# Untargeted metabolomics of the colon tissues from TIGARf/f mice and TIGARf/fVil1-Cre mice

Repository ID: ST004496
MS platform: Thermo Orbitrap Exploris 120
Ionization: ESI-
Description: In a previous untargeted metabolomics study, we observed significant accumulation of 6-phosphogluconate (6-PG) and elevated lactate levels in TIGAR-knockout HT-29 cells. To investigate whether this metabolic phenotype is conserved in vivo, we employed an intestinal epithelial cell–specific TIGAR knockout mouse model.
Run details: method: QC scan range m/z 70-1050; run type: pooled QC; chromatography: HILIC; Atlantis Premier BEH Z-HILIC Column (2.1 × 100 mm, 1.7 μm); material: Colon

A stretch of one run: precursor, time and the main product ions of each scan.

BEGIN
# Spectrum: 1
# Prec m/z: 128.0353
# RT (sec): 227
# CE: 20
mass=99.9940, height=5 | mass=128.0355, height=100
END

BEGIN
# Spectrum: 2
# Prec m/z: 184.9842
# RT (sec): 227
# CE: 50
mass=72.8094, height=47 | mass=99.4887, height=41
mass=118.9929, height=100
END

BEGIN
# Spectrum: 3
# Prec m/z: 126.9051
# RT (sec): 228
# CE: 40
mass=59.0139, height=5 | mass=87.1033, height=1
mass=120.0304, height=1 | mass=126.9052, height=100
END

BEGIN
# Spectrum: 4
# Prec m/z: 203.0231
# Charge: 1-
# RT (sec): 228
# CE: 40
mass=59.0139, height=100 | mass=201.0713, height=39
mass=203.0248, height=13
END

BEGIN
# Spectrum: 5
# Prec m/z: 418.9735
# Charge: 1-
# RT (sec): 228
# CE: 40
mass=59.0141, height=36 | mass=133.9295, height=4
mass=141.0173, height=39 | mass=144.0195, height=4
mass=201.0072, height=5 | mass=201.0719, height=53
mass=202.0788, height=100 | mass=203.0874, height=99
END

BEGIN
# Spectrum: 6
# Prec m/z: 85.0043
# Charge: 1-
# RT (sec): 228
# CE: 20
mass=58.6869, height=100 | mass=58.6905, height=81
END

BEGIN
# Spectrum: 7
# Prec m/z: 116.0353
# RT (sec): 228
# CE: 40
mass=64.0067, height=43 | mass=89.0146, height=39
mass=99.9262, height=100 | mass=116.0353, height=52
END

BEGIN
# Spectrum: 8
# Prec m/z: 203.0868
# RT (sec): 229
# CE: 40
mass=59.0139, height=100 | mass=201.0714, height=32
mass=203.0872, height=72
END

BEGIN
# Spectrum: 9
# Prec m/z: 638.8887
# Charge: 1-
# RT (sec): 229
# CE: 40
mass=59.0139, height=20 | mass=78.0019, height=4
mass=141.0176, height=13 | mass=201.0710, height=57
mass=202.0788, height=100 | mass=203.0874, height=96
mass=246.9815, height=14 | mass=262.9576, height=5
mass=344.9587, height=15 | mass=606.9030, height=5
END

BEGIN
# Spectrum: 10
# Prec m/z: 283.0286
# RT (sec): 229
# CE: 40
mass=59.0139, height=32 | mass=201.0254, height=21
mass=201.0711, height=40 | mass=202.0788, height=100
mass=203.0872, height=95 | mass=272.1169, height=4
END

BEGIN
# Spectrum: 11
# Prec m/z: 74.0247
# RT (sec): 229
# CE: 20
mass=50.1511, height=3 | mass=65.8061, height=3
mass=74.0248, height=100
END

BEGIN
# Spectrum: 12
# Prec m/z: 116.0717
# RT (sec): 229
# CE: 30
mass=99.9263, height=18 | mass=116.0717, height=100
END

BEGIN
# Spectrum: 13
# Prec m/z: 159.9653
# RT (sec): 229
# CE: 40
mass=61.9884, height=96 | mass=66.0101, height=25
mass=116.9290, height=19 | mass=133.0268, height=100
END

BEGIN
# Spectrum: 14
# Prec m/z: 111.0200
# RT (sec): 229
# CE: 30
mass=56.7065, height=8 | mass=59.3980, height=8
mass=111.0200, height=100
END

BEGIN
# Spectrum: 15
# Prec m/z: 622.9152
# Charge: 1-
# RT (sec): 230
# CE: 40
mass=59.0141, height=15 | mass=93.9343, height=4
mass=141.0174, height=12 | mass=201.0719, height=44
mass=202.0788, height=97 | mass=203.0875, height=100
mass=246.9825, height=14 | mass=328.9850, height=9
mass=344.9552, height=4
END

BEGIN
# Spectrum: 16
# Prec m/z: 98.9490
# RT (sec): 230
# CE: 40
mass=59.0140, height=21 | mass=98.9492, height=100
END

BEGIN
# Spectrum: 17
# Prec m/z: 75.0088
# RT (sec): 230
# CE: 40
mass=59.5085, height=6 | mass=75.0088, height=100
END

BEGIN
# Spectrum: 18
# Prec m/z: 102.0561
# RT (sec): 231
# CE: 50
mass=61.9886, height=100 | mass=88.7402, height=30
mass=102.0562, height=71
END

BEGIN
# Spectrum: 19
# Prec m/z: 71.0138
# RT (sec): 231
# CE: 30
mass=60.3874, height=15 | mass=63.3993, height=16
mass=71.0137, height=100
END

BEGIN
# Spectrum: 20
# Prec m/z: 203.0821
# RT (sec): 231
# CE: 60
mass=59.0138, height=100 | mass=201.0716, height=39
END

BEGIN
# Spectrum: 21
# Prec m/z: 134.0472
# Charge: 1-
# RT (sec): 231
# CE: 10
mass=107.0362, height=1 | mass=134.0474, height=100
END

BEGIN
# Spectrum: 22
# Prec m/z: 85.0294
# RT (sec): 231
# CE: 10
mass=57.9934, height=96 | mass=85.0292, height=100
END

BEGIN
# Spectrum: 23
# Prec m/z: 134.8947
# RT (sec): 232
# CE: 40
mass=66.0098, height=44 | mass=76.9479, height=2
mass=92.0257, height=10 | mass=93.0205, height=19
mass=99.9259, height=5 | mass=108.0318, height=26
mass=134.8948, height=100
END

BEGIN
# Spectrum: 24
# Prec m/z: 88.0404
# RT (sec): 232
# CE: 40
mass=59.2806, height=3 | mass=80.7255, height=3
mass=88.0405, height=100
END

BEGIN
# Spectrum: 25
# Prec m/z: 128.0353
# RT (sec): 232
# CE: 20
mass=84.8957, height=2 | mass=99.9940, height=3
mass=128.0354, height=100
END

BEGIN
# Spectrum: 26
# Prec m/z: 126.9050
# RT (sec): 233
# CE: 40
mass=59.0139, height=5 | mass=71.0725, height=1
mass=74.0020, height=1 | mass=126.9050, height=100
END

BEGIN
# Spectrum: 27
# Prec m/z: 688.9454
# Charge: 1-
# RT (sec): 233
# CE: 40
mass=59.0141, height=10 | mass=141.0170, height=11
mass=201.0718, height=38 | mass=202.0788, height=96
mass=203.0870, height=100 | mass=246.9820, height=20
mass=328.9862, height=9 | mass=410.9862, height=6
mass=633.5380, height=4
END

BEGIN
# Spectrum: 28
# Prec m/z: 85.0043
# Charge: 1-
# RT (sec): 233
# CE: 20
mass=60.1312, height=100
END

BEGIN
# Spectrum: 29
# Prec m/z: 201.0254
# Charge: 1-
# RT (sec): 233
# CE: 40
mass=59.0139, height=100 | mass=60.0174, height=12
mass=158.0380, height=4
END

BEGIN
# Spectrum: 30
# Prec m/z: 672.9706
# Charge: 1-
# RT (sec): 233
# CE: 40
mass=59.0140, height=12 | mass=141.0173, height=15
mass=201.0716, height=42 | mass=202.0788, height=97
mass=203.0872, height=100 | mass=246.9809, height=22
mass=328.9843, height=18 | mass=410.9871, height=9
END

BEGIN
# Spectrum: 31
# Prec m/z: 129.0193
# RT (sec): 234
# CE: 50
mass=53.8443, height=100 | mass=57.0347, height=80
mass=69.4863, height=82 | mass=83.8767, height=98
mass=91.3032, height=97 | mass=104.2030, height=85
mass=104.4372, height=89
END

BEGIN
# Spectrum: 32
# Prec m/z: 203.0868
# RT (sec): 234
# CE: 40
mass=59.0139, height=100 | mass=201.0714, height=37
mass=203.0869, height=75
END

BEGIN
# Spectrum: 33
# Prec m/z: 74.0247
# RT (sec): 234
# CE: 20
mass=50.4882, height=3 | mass=52.0708, height=3
mass=52.4588, height=3 | mass=74.0248, height=100
END

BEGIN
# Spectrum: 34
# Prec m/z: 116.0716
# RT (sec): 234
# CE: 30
mass=99.9258, height=19 | mass=116.0719, height=100
END

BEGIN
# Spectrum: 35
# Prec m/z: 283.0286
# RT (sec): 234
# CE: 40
mass=59.0138, height=38 | mass=151.0266, height=4
mass=201.0259, height=26 | mass=201.0711, height=44
mass=202.0788, height=96 | mass=203.0870, height=100
END

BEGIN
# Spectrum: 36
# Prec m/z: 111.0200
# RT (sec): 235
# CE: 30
mass=111.0004, height=13 | mass=111.0199, height=100
mass=111.0292, height=14
END

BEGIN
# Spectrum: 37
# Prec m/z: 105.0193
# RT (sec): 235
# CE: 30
mass=56.7027, height=28 | mass=63.6325, height=25
mass=105.0196, height=100
END

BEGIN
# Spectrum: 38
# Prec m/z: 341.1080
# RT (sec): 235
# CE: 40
mass=201.0717, height=48 | mass=202.0788, height=98
mass=203.0872, height=100
END

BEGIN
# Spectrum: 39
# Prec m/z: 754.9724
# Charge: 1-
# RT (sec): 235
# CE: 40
mass=59.0140, height=11 | mass=137.1301, height=4
mass=141.0171, height=18 | mass=201.0713, height=51
mass=202.0788, height=99 | mass=202.9774, height=6
mass=203.0872, height=100 | mass=246.9809, height=20
mass=328.9843, height=8 | mass=410.9867, height=14
END

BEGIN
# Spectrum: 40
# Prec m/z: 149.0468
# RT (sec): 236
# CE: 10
mass=61.9883, height=53 | mass=63.9928, height=63
mass=149.0473, height=100
END

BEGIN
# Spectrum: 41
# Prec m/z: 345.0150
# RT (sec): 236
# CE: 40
mass=59.0139, height=25 | mass=141.0173, height=14
mass=201.0713, height=38 | mass=202.0554, height=7
mass=202.0788, height=97 | mass=203.0872, height=100
END

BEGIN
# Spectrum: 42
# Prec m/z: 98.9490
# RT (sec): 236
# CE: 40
mass=59.0140, height=17 | mass=76.9940, height=4
mass=98.9492, height=100
END

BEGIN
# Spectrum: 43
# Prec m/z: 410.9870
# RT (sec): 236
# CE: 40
mass=59.0140, height=19 | mass=141.0174, height=17
mass=201.0716, height=42 | mass=202.0788, height=89
mass=203.0520, height=4 | mass=203.0871, height=100
mass=246.9818, height=14
END

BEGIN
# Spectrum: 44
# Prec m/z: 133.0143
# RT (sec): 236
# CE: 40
mass=115.0043, height=100
END

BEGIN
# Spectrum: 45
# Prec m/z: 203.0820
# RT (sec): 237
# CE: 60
mass=59.0139, height=100 | mass=201.0715, height=32
END

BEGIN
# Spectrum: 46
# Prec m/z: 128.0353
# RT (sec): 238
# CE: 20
mass=60.0598, height=2 | mass=99.9939, height=5
mass=128.0354, height=100
END

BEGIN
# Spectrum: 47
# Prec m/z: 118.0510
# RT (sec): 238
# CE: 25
mass=90.0100, height=100 | mass=118.0512, height=27
END

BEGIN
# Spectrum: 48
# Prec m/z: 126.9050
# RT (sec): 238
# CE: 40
mass=59.0139, height=6 | mass=70.0668, height=2
mass=100.9413, height=2 | mass=126.9051, height=100
END

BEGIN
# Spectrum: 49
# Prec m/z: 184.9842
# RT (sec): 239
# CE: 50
mass=51.3416, height=55 | mass=70.7213, height=52
mass=80.1326, height=68 | mass=109.4069, height=51
mass=118.9925, height=100 | mass=181.4366, height=69
END

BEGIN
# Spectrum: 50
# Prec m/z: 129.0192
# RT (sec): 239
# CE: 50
mass=67.3200, height=89 | mass=69.5830, height=100
mass=107.1714, height=94
END

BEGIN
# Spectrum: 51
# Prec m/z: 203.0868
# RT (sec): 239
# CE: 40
mass=59.0139, height=100 | mass=159.0338, height=5
mass=201.0718, height=38 | mass=203.0872, height=81
END

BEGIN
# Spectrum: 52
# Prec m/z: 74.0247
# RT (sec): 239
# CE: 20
mass=62.0703, height=3 | mass=74.0249, height=100
END

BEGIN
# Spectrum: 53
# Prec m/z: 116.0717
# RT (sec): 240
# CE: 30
mass=72.0454, height=9 | mass=116.0717, height=100
END

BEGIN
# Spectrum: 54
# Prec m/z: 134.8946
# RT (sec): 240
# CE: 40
mass=66.0098, height=22 | mass=92.0253, height=7
mass=93.0209, height=11 | mass=99.9256, height=4
mass=108.0319, height=13 | mass=108.0399, height=2
mass=114.8677, height=2 | mass=134.8947, height=100
END

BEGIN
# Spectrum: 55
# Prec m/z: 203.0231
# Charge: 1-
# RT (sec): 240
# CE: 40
mass=59.0138, height=100 | mass=201.0716, height=38
mass=203.0249, height=13
END

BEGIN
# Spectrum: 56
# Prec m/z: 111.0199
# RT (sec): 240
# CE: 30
mass=58.4273, height=8 | mass=59.2236, height=7
mass=63.7062, height=8 | mass=111.0200, height=100
END

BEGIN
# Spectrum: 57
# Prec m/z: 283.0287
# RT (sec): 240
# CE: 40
mass=59.0139, height=25 | mass=201.0262, height=24
mass=201.0715, height=31 | mass=202.0788, height=100
mass=203.0873, height=92
END

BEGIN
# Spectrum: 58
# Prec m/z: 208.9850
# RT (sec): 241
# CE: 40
mass=61.9885, height=43 | mass=79.9575, height=13
mass=124.0076, height=100 | mass=201.0714, height=12
mass=202.0788, height=31 | mass=203.0872, height=29
END

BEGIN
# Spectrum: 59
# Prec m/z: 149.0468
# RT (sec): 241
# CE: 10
mass=61.9883, height=57 | mass=63.9926, height=67
mass=149.0471, height=100
END

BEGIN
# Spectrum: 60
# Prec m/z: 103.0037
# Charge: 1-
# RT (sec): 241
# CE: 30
mass=73.6664, height=73 | mass=75.0090, height=100
END

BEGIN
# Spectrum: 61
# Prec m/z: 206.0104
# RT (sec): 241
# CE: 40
mass=79.9574, height=19 | mass=124.0076, height=100
mass=201.0715, height=14 | mass=202.0788, height=33
mass=203.0871, height=33
END

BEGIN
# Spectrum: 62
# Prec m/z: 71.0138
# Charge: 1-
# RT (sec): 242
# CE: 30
mass=61.6315, height=14 | mass=71.0139, height=100
END

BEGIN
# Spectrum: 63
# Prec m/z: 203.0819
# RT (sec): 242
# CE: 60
mass=58.9274, height=4 | mass=59.0138, height=100
mass=201.0710, height=46
END

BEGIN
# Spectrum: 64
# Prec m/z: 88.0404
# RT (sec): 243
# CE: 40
mass=78.0800, height=1 | mass=88.0405, height=100
END

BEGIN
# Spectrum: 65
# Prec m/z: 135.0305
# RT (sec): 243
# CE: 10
mass=66.0098, height=27 | mass=93.0209, height=18
mass=108.0318, height=39 | mass=135.0306, height=100
END

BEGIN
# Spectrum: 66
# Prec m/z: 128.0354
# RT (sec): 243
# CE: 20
mass=84.0454, height=3 | mass=96.9053, height=2
mass=128.0355, height=100
END

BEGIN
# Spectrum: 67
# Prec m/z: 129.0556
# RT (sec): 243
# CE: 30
mass=57.0348, height=100 | mass=129.0565, height=72
END

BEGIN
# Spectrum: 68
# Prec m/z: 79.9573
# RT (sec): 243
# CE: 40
mass=79.9574, height=100 | mass=80.0016, height=18
END

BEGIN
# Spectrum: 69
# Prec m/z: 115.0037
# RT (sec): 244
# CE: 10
mass=71.0139, height=100
END

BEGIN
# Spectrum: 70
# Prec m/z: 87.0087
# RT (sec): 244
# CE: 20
mass=69.1452, height=31 | mass=87.0090, height=100
END

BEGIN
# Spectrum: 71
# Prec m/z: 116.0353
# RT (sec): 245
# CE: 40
mass=56.0432, height=25 | mass=99.9259, height=100
mass=99.9825, height=28
END

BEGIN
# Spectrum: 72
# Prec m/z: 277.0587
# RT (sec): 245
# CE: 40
mass=79.9574, height=8 | mass=88.0405, height=8
mass=124.0076, height=100 | mass=201.0716, height=5
mass=202.0788, height=13 | mass=203.0871, height=13
END

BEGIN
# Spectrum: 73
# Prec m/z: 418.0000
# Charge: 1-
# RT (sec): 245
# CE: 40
mass=79.9576, height=5 | mass=124.0076, height=81
mass=201.0717, height=44 | mass=202.0788, height=99
mass=202.9791, height=5 | mass=203.0872, height=100
mass=271.0026, height=14
END

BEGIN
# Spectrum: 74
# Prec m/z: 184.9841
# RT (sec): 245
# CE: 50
mass=52.9837, height=84 | mass=82.2304, height=100
mass=117.0453, height=74 | mass=125.8789, height=84
mass=139.2600, height=74 | mass=139.7335, height=96
mass=143.5924, height=80
END

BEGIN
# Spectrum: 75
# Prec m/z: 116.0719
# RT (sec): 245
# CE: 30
mass=99.9259, height=32 | mass=116.0723, height=100
END

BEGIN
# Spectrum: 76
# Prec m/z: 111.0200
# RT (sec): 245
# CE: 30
mass=50.6202, height=8 | mass=55.3722, height=8
mass=91.0054, height=10 | mass=93.2204, height=9
mass=111.0200, height=100
END

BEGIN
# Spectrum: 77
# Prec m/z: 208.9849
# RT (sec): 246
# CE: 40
mass=61.9884, height=48 | mass=79.9574, height=12
mass=121.0299, height=8 | mass=124.0076, height=100
mass=201.0716, height=28 | mass=202.0788, height=54
mass=203.0871, height=57
END

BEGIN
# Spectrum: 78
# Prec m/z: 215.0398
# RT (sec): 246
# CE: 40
mass=61.9884, height=76 | mass=88.0405, height=13
mass=130.0624, height=5 | mass=201.0715, height=37
mass=202.0788, height=100 | mass=203.0871, height=80
END

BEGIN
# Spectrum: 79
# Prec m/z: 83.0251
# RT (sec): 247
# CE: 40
mass=68.0017, height=7 | mass=83.0251, height=100
END

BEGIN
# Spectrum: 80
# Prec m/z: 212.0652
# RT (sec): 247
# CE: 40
mass=88.0404, height=79 | mass=126.9050, height=20
mass=130.0625, height=13 | mass=201.0716, height=37
mass=202.0788, height=92 | mass=203.0871, height=100
END

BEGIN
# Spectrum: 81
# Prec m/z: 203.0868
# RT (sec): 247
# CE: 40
mass=59.0138, height=100 | mass=60.0173, height=5
mass=61.9884, height=5 | mass=88.0346, height=4
mass=201.0712, height=38 | mass=203.0872, height=95
END

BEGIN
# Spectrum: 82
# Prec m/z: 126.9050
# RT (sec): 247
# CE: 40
mass=50.7035, height=1 | mass=59.0138, height=6
mass=98.0076, height=2 | mass=126.9050, height=100
END

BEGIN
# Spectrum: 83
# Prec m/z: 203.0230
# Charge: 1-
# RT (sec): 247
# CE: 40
mass=59.0139, height=100 | mass=61.9885, height=7
mass=201.0716, height=46 | mass=203.0239, height=8
END

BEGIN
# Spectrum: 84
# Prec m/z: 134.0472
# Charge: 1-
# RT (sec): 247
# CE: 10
mass=66.0097, height=1 | mass=134.0474, height=100
END

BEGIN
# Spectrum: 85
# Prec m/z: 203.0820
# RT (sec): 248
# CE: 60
mass=59.0138, height=100 | mass=61.9885, height=15
mass=201.0712, height=36
END

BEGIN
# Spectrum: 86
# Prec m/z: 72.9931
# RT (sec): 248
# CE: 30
mass=50.6054, height=14 | mass=72.9932, height=100
END

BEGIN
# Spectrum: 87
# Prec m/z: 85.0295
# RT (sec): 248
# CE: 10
mass=57.9934, height=100 | mass=85.0295, height=86
END

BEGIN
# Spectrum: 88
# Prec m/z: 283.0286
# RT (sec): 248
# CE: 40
mass=59.0138, height=33 | mass=201.0260, height=23
mass=201.0714, height=39 | mass=202.0788, height=84
mass=203.0871, height=100
END

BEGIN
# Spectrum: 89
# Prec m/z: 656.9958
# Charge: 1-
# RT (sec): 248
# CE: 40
mass=59.0138, height=22 | mass=111.8499, height=5
mass=141.0168, height=20 | mass=201.0712, height=35
mass=202.0555, height=5 | mass=202.0788, height=85
mass=203.0869, height=100 | mass=246.9815, height=32
mass=328.9850, height=15 | mass=410.9872, height=15
END

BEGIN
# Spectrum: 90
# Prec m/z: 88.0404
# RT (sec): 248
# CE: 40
mass=67.2874, height=1 | mass=88.0404, height=100
END

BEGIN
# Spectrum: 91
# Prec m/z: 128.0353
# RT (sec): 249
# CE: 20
mass=72.9645, height=2 | mass=99.9943, height=4
mass=128.0355, height=100
END

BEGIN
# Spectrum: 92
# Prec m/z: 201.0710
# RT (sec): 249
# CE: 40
mass=59.0139, height=100 | mass=201.0719, height=6
END

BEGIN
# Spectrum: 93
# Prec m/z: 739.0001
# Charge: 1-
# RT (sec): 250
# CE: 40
mass=59.0140, height=15 | mass=141.0173, height=19
mass=201.0721, height=41 | mass=202.0788, height=100
mass=203.0872, height=99 | mass=234.9349, height=4
mass=246.9809, height=31 | mass=328.9846, height=15
mass=410.9872, height=16 | mass=728.1029, height=5
END

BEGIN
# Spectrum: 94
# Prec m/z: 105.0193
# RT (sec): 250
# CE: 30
mass=55.8550, height=100 | mass=67.0679, height=82
mass=71.1299, height=83 | mass=77.5907, height=89
mass=98.8499, height=90
END

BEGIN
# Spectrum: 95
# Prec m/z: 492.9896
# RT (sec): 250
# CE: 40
mass=59.0140, height=14 | mass=141.0168, height=15
mass=201.0714, height=45 | mass=202.0788, height=100
mass=203.0869, height=98 | mass=246.9823, height=14
mass=301.2871, height=5 | mass=328.9851, height=9
mass=407.7040, height=5
END

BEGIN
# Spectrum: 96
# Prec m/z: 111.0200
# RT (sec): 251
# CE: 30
mass=53.6745, height=7 | mass=75.0208, height=7
mass=87.4800, height=8 | mass=111.0201, height=100
END

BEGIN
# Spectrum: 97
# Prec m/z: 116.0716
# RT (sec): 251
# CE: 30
mass=60.0050, height=9 | mass=99.9261, height=30
mass=116.0720, height=100
END

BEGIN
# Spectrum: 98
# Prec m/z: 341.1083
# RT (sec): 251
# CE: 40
mass=201.0717, height=46 | mass=202.0788, height=100
mass=203.0875, height=92
END

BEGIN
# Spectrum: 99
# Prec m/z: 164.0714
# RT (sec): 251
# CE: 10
mass=114.0721, height=43 | mass=127.1385, height=43
mass=134.9968, height=46 | mass=147.0452, height=41
mass=159.1727, height=44 | mass=164.0724, height=100
END

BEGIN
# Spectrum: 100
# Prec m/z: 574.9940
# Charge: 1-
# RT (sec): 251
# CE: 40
mass=59.0137, height=18 | mass=141.0173, height=16
mass=201.0713, height=43 | mass=202.0788, height=92
mass=203.0868, height=100 | mass=246.9820, height=16
mass=321.8561, height=4 | mass=328.9837, height=21
END
